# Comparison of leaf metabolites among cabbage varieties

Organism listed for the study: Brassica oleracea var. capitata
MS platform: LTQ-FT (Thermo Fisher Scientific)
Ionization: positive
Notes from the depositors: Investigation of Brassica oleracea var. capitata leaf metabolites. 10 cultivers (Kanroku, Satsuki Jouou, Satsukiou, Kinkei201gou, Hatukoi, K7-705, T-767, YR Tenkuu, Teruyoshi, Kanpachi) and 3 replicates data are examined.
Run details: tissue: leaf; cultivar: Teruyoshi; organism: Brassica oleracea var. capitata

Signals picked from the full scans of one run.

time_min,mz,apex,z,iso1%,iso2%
50.08,311.995,1.1e4,-,-,-
50.08,1140.620,7.4e3,-,-,-
50.11,1016.501,9.0e3,-,-,-
50.14,630.191,1.7e4,-,-,-
50.14,769.449,1.2e4,-,-,-
50.14,381.030,1.1e4,-,-,-
50.14,223.512,1.1e4,-,-,-
50.17,1200.765,1.1e4,-,-,-
50.17,1101.767,9.2e3,-,-,-
50.17,811.442,6.8e3,-,-,-
50.20,780.515,3.5e4,1,48,-
50.20,235.165,2.5e4,-,-,-
50.20,703.213,1.3e4,-,-,-
50.20,1093.843,1.0e4,-,-,-
50.20,780.589,9.9e3,-,-,-
50.20,376.051,6.9e3,-,-,-
50.20,1120.660,5.8e3,-,-,-
50.23,376.021,1.8e4,-,-,-
50.23,1140.589,9.3e3,-,-,-
50.25,512.416,1.6e4,-,-,-
50.25,609.238,1.3e4,-,-,-
50.25,390.267,1.1e4,-,-,-
50.28,380.038,2.7e4,-,-,-
50.28,1102.769,8.6e3,-,-,-
50.28,810.956,7.7e3,-,-,-
50.28,754.505,6.1e3,-,-,-
50.31,1119.654,1.7e4,-,-,-
50.31,850.252,1.5e4,-,-,-
50.34,1085.694,1.5e4,-,-,-
50.34,378.018,1.4e4,-,-,-
50.34,611.168,1.1e4,-,-,-
50.34,463.130,9.6e3,-,-,-
50.34,537.149,8.3e3,-,-,-
50.37,1101.633,1.5e4,-,-,-
50.37,1140.699,1.0e4,-,-,-
50.37,379.047,7.6e3,-,-,-
50.40,612.290,9.9e3,-,-,-
50.43,235.165,1.7e4,-,-,-
50.43,1102.617,9.0e3,-,-,-
50.46,732.593,3.6e4,-,-,-
50.46,1133.744,1.8e4,-,-,-
50.46,468.389,1.8e4,-,-,-
50.46,734.535,9.3e3,-,-,-
50.49,1139.739,8.5e3,-,-,-
50.52,1176.195,2.3e4,2,150,-
50.52,378.018,1.3e4,-,-,-
50.55,733.596,2.0e4,-,-,-
50.55,376.021,1.7e4,-,-,-
50.55,777.233,1.0e4,-,-,-
50.58,266.232,1.6e4,-,-,-
50.58,1083.617,1.0e4,-,-,-
50.61,1065.638,3.4e4,-,-,-
50.61,754.545,3.3e4,-,-,-
50.61,609.270,3.2e4,-,-,-
50.61,780.538,3.0e4,-,-,-
50.61,236.179,2.2e4,-,-,-
50.61,733.549,1.8e4,1,41,-
50.61,1120.655,8.9e3,-,-,-
50.67,1177.198,2.9e4,-,-,-
50.67,629.194,2.5e4,-,-,-
50.67,1118.652,1.6e4,-,-,-
50.67,770.517,1.3e4,-,-,-
50.70,1060.682,1.7e4,-,-,-
50.70,755.548,1.0e4,-,-,-
50.73,1100.714,3.7e4,-,-,-
50.73,1092.841,2.0e4,-,-,-
50.73,430.371,1.5e4,-,-,-
50.76,236.180,1.9e4,-,-,-
50.76,378.018,1.4e4,-,-,-
50.79,382.029,3.6e4,-,-,-
50.79,309.997,3.1e4,-,-,-
50.79,235.165,1.5e4,-,-,-
50.79,609.238,1.2e4,-,-,-
50.79,1123.505,6.8e3,-,-,-
50.82,493.117,3.1e4,-,-,-
50.82,1093.844,1.3e4,-,-,-
50.82,727.348,1.2e4,-,-,-
50.82,1124.798,8.3e3,-,-,-
50.85,495.114,3.4e4,-,-,-
50.85,818.413,1.9e4,-,-,-
50.85,269.814,1.2e4,-,-,-
50.85,1061.682,7.7e3,-,-,-
50.88,379.046,1.5e4,-,-,-
50.88,223.511,7.8e3,-,-,-
50.88,640.286,7.6e3,-,-,-
50.91,235.165,2.6e4,-,-,-
50.91,736.491,1.1e4,-,-,-
50.94,1118.764,1.2e4,-,-,-
50.94,223.513,1.2e4,-,-,-
50.94,774.522,1.1e4,-,-,-
50.94,1121.733,9.9e3,-,-,-
50.97,769.529,8.5e3,-,-,-
51.00,430.371,2.1e4,-,-,-
51.00,740.486,8.8e3,-,-,-
51.03,768.548,2.3e4,-,-,-
51.03,811.402,1.8e4,-,-,-
51.03,738.479,1.5e4,-,-,-
51.03,644.591,1.5e4,-,-,-
51.03,235.185,1.3e4,-,-,-
51.03,1186.181,1.3e4,-,-,-
51.03,768.582,1.3e4,-,-,-
51.03,611.169,9.6e3,-,-,-
51.03,810.454,6.6e3,-,-,-
51.06,768.524,1.9e4,-,-,-
51.06,1359.812,1.8e4,-,-,-
51.06,541.281,1.8e4,-,-,-
51.06,1287.173,1.3e4,-,-,-
51.06,494.120,1.0e4,-,-,-
51.06,327.271,9.7e3,-,-,-
51.06,382.039,6.0e3,-,-,-
51.09,614.484,1.7e4,-,-,-
51.09,751.536,1.4e4,-,-,-
51.09,1102.616,8.4e3,-,-,-
51.09,1067.646,7.1e3,-,-,-
51.12,590.486,1.6e4,-,-,-
51.12,769.550,1.4e4,-,-,-
51.12,497.111,1.3e4,-,-,-
51.12,1372.379,1.1e4,-,-,-
51.12,1120.662,9.6e3,-,-,-
51.12,223.517,8.9e3,-,-,-
51.15,773.518,2.8e4,-,-,-
51.15,1186.681,1.4e4,-,-,-
51.15,810.938,1.3e4,-,-,-
51.15,702.537,1.2e4,-,-,-
51.15,852.248,1.1e4,-,-,-
51.15,810.955,8.5e3,-,-,-
51.18,376.021,2.7e4,-,-,-
51.18,732.485,1.2e4,-,-,-
51.18,727.395,9.3e3,-,-,-
51.18,810.839,8.3e3,-,-,-
51.21,519.139,6.1e3,-,-,-
51.24,610.306,1.2e4,-,-,-
51.27,336.326,2.7e4,-,-,-
51.27,829.662,9.6e3,-,-,-
51.27,1139.730,8.0e3,-,-,-
51.31,1066.641,2.3e4,-,-,-
51.31,658.510,1.9e4,-,-,-
51.31,377.046,1.4e4,-,-,-
51.31,1126.617,7.7e3,-,-,-
51.34,732.501,2.4e4,-,-,-
51.34,1119.656,1.3e4,-,-,-
51.37,309.997,3.4e4,-,-,-
51.40,1084.691,2.7e4,-,-,-
51.40,1132.738,2.2e4,-,-,-
51.40,1139.572,1.8e4,-,-,-
51.40,1495.798,1.6e4,-,-,-
51.43,754.545,3.0e4,1,54,-
51.43,1101.612,1.2e4,-,-,-
51.43,728.332,9.8e3,-,-,-
51.43,727.348,8.7e3,-,-,-
51.43,781.520,7.7e3,-,-,-
51.43,628.171,7.2e3,-,-,-
51.46,1340.837,3.5e4,-,-,-
51.49,732.593,3.0e4,1,46,-
51.49,1140.576,1.2e4,-,-,-
51.49,570.509,9.2e3,-,-,-
51.49,733.504,8.3e3,-,-,-
51.49,1124.831,7.6e3,-,-,-
51.52,366.272,2.6e4,-,-,-
51.52,1102.610,8.6e3,-,-,-
51.52,754.506,6.3e3,-,-,-
51.56,733.530,3.5e4,1,20,-
51.56,1341.841,3.5e4,1,45,-
51.56,1176.195,3.2e4,2,135,-
51.56,377.047,1.8e4,-,-,-
51.56,379.029,1.7e4,-,-,-
51.56,1121.734,1.0e4,-,-,-
51.56,309.990,6.5e3,-,-,-
51.59,1101.634,1.4e4,-,-,-
51.59,777.232,1.3e4,1,67,-
51.62,657.265,1.2e4,-,-,-
51.62,770.519,1.1e4,-,-,-
51.62,704.210,9.9e3,-,-,-
51.65,570.458,2.3e4,-,-,-
51.68,644.592,2.0e4,-,-,-
51.68,850.252,2.0e4,-,-,-
51.68,378.018,1.5e4,-,-,-
51.68,818.915,1.3e4,-,-,-
51.71,828.657,1.9e4,1,44,-
51.71,1085.695,1.1e4,-,-,-
51.71,1296.364,9.2e3,-,-,-
51.74,1253.535,1.6e4,-,-,-
51.74,555.175,1.4e4,-,-,-
51.74,1123.507,1.0e4,-,-,-
51.77,482.405,1.8e4,-,-,-
51.77,541.281,1.5e4,-,-,-
51.77,1101.766,8.3e3,-,-,-
51.81,376.022,2.6e4,-,-,-
51.81,776.233,2.3e4,-,-,-
51.81,1287.174,1.6e4,-,-,-
51.81,235.185,1.2e4,-,-,-
51.81,609.317,7.4e3,-,-,-
51.84,1147.329,1.2e4,-,-,-
51.84,1102.637,1.0e4,-,-,-
51.84,727.395,7.2e3,-,-,-
51.84,377.052,6.2e3,-,-,-
51.87,924.272,1.6e4,-,-,-
51.87,1445.399,8.9e3,-,-,-
51.90,1028.516,1.2e4,-,-,-
51.93,392.287,2.8e4,-,-,-
